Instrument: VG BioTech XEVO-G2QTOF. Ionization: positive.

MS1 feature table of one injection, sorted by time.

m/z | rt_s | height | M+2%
533.224 | 399 | 7.4e2 | -
453.268 | 399 | 5.8e2 | -
184.983 | 399 | 4.2e2 | -
169.086 | 400 | 7.5e2 | -
551.227 | 400 | 9.3e2 | -
453.264 | 400 | 4.5e2 | -
533.218 | 400 | 5.4e2 | 18
158.963 | 400 | 8.4e2 | -
551.234 | 401 | 8.1e2 | 14
158.003 | 402 | 5.2e2 | -
689.358 | 403 | 1.2e3 | 15
766.397 | 403 | 5.1e2 | -
787.330 | 403 | 5.0e2 | -
749.375 | 403 | 9.6e2 | -
130.010 | 403 | 3.8e2 | -
689.341 | 404 | 5.3e2 | -
112.018 | 404 | 9.8e2 | -
169.085 | 404 | 4.5e2 | -
517.224 | 404 | 4.4e2 | -
455.282 | 405 | 4.5e2 | -
689.357 | 405 | 4.3e2 | -
111.522 | 405 | 3.7e2 | -
450.247 | 407 | 4.3e2 | -
269.191 | 407 | 5.2e2 | -
467.247 | 407 | 1.1e3 | -
450.236 | 407 | 7.0e2 | -
110.021 | 407 | 4.2e2 | -
265.161 | 407 | 4.0e2 | -
467.242 | 407 | 9.9e2 | -
283.170 | 408 | 1.1e3 | -
468.250 | 408 | 4.7e2 | -
433.245 | 408 | 4.3e2 | -
470.262 | 408 | 5.5e2 | -
467.236 | 408 | 8.0e2 | -
184.985 | 408 | 4.1e2 | -
467.247 | 408 | 1.1e3 | -
90.507 | 409 | 4.2e2 | -
470.266 | 409 | 4.5e2 | -
265.157 | 409 | 4.3e2 | -
467.241 | 409 | 5.7e2 | -
139.989 | 410 | 4.0e2 | -
488.302 | 410 | 6.3e2 | -
435.252 | 410 | 5.2e2 | -
527.236 | 410 | 3.8e2 | -
449.237 | 410 | 4.3e2 | -
490.324 | 410 | 6.6e2 | -
265.162 | 410 | 4.3e2 | -
455.282 | 411 | 8.3e2 | -
488.293 | 411 | 3.9e2 | -
437.272 | 411 | 1.1e3 | -
184.982 | 411 | 4.1e2 | -
169.977 | 411 | 4.2e2 | -
284.170 | 411 | 4.1e2 | -
184.986 | 411 | 3.8e2 | -
1012.486 | 411 | 1.1e3 | -
267.173 | 411 | 8.0e2 | -
518.313 | 412 | 4.6e2 | -
425.305 | 412 | 8.5e2 | -
976.525 | 412 | 8.1e2 | -
751.399 | 412 | 4.5e2 | -
173.099 | 412 | 5.5e2 | -
507.225 | 412 | 4.5e2 | -
992.548 | 412 | 3.9e2 | -
506.736 | 412 | 4.3e2 | -
151.073 | 412 | 3.9e2 | -
506.241 | 413 | 9.2e2 | -
285.109 | 413 | 5.8e2 | -
497.720 | 413 | 5.2e2 | -
939.513 | 413 | 5.0e2 | -
1498.765 | 413 | 4.4e2 | -
506.220 | 413 | 5.1e2 | -
151.076 | 413 | 4.9e2 | -
518.307 | 413 | 3.7e2 | -
991.581 | 413 | 4.5e2 | -
957.530 | 413 | 7.3e2 | -
285.176 | 413 | 5.9e2 | -
749.375 | 413 | 5.7e2 | -
514.732 | 413 | 5.0e2 | -
509.253 | 413 | 4.0e2 | -
1000.984 | 413 | 6.8e2 | -
760.870 | 413 | 5.0e2 | -
506.727 | 413 | 4.4e2 | -
1003.990 | 413 | 5.6e2 | -
266.631 | 413 | 4.9e2 | -
1476.815 | 413 | 4.7e2 | -
472.262 | 413 | 4.0e2 | -
991.538 | 413 | 4.0e2 | -
533.331 | 413 | 1.1e3 | -
1003.518 | 413 | 7.4e2 | -
996.522 | 413 | 7.0e2 | -
435.248 | 413 | 5.7e2 | -
1018.583 | 413 | 1.0e3 | -
990.558 | 413 | 9.7e2 | -
996.498 | 413 | 5.3e2 | -
994.504 | 413 | 4.8e2 | -
741.389 | 413 | 3.8e2 | -
247.148 | 414 | 8.9e2 | -
751.385 | 414 | 5.2e2 | -
993.015 | 414 | 5.0e2 | -
274.621 | 414 | 5.0e2 | -
637.338 | 414 | 3.9e2 | -
1018.593 | 414 | 1.1e3 | -
281.155 | 414 | 6.2e2 | -
1459.792 | 414 | 9.2e2 | -
506.739 | 414 | 6.6e2 | -
507.220 | 414 | 5.0e2 | -
211.112 | 414 | 4.2e2 | -
919.508 | 414 | 5.7e2 | -
1004.569 | 414 | 4.4e2 | -
497.221 | 414 | 8.0e2 | -
518.315 | 414 | 7.2e2 | -
1000.488 | 414 | 7.0e2 | -
1019.597 | 414 | 6.0e2 | -
1460.776 | 414 | 5.6e2 | -
498.254 | 414 | 3.9e2 | -
985.007 | 414 | 3.8e2 | -
757.362 | 414 | 9.6e2 | -
514.232 | 414 | 7.1e2 | -
397.218 | 414 | 5.6e2 | -
527.234 | 414 | 4.7e2 | -
173.096 | 414 | 1.1e3 | -
939.523 | 414 | 7.2e2 | -
124.083 | 414 | 5.3e2 | -
1003.490 | 414 | 1.1e3 | -
749.877 | 414 | 6.4e2 | -
416.229 | 414 | 5.3e2 | -
1460.820 | 414 | 4.8e2 | -
107.086 | 414 | 4.6e2 | -
509.248 | 414 | 4.5e2 | -
506.235 | 414 | 1.0e3 | -
472.270 | 414 | 4.8e2 | -
985.531 | 414 | 4.1e2 | -
497.722 | 415 | 6.6e2 | -
986.013 | 415 | 7.3e2 | -
266.629 | 415 | 6.9e2 | -
993.005 | 415 | 6.5e2 | -
1004.004 | 415 | 6.3e2 | -
977.562 | 415 | 5.5e2 | -
1000.504 | 415 | 5.0e2 | -
507.228 | 415 | 4.0e2 | -
1019.615 | 415 | 3.9e2 | -
990.542 | 415 | 5.5e2 | -
285.105 | 415 | 5.5e2 | -
1460.793 | 415 | 4.8e2 | -
974.450 | 415 | 4.4e2 | -
498.248 | 415 | 3.9e2 | -
516.230 | 415 | 1.1e3 | -
1014.488 | 415 | 7.4e2 | -
957.542 | 415 | 6.6e2 | -
281.153 | 415 | 5.0e2 | -
991.562 | 415 | 4.1e2 | -
505.300 | 415 | 1.1e3 | -
497.214 | 415 | 6.1e2 | -
266.635 | 415 | 4.2e2 | -
977.539 | 415 | 4.1e2 | -
760.347 | 415 | 4.2e2 | -
282.607 | 415 | 8.4e2 | -
515.737 | 415 | 7.2e2 | -
247.145 | 415 | 6.8e2 | -
749.871 | 415 | 4.0e2 | -
760.376 | 415 | 3.9e2 | -
516.729 | 415 | 5.6e2 | -
281.159 | 415 | 4.4e2 | -
509.252 | 416 | 4.5e2 | -
305.118 | 416 | 7.1e2 | -
1002.978 | 416 | 6.5e2 | -
497.716 | 416 | 4.5e2 | -
1497.733 | 416 | 4.3e2 | -
527.225 | 416 | 7.3e2 | -
937.527 | 416 | 6.2e2 | -
283.111 | 416 | 4.2e2 | -
937.503 | 416 | 1.1e3 | -
1003.011 | 416 | 4.7e2 | -
996.513 | 416 | 6.2e2 | -
955.538 | 416 | 4.7e2 | -
158.964 | 416 | 3.8e2 | -
1001.994 | 417 | 5.8e2 | -
571.342 | 417 | 3.9e2 | -
302.183 | 417 | 8.7e2 | -
526.225 | 417 | 5.2e2 | -
526.236 | 418 | 4.4e2 | -
533.324 | 418 | 5.6e2 | -
451.258 | 418 | 5.5e2 | -
974.569 | 418 | 5.0e2 | -
158.152 | 418 | 4.2e2 | -
1011.472 | 419 | 4.0e2 | -
532.326 | 419 | 6.9e2 | -
436.258 | 420 | 3.8e2 | -
504.283 | 420 | 4.1e2 | -
451.250 | 420 | 5.4e2 | -
453.261 | 420 | 5.8e2 | -
471.266 | 421 | 4.1e2 | -
488.306 | 421 | 9.9e2 | -
267.175 | 421 | 1.2e3 | -
509.231 | 421 | 5.5e2 | -
516.335 | 421 | 5.3e2 | -
488.282 | 421 | 4.3e2 | -
451.246 | 421 | 4.2e2 | -
435.253 | 421 | 1.1e3 | -
516.331 | 421 | 6.3e2 | -
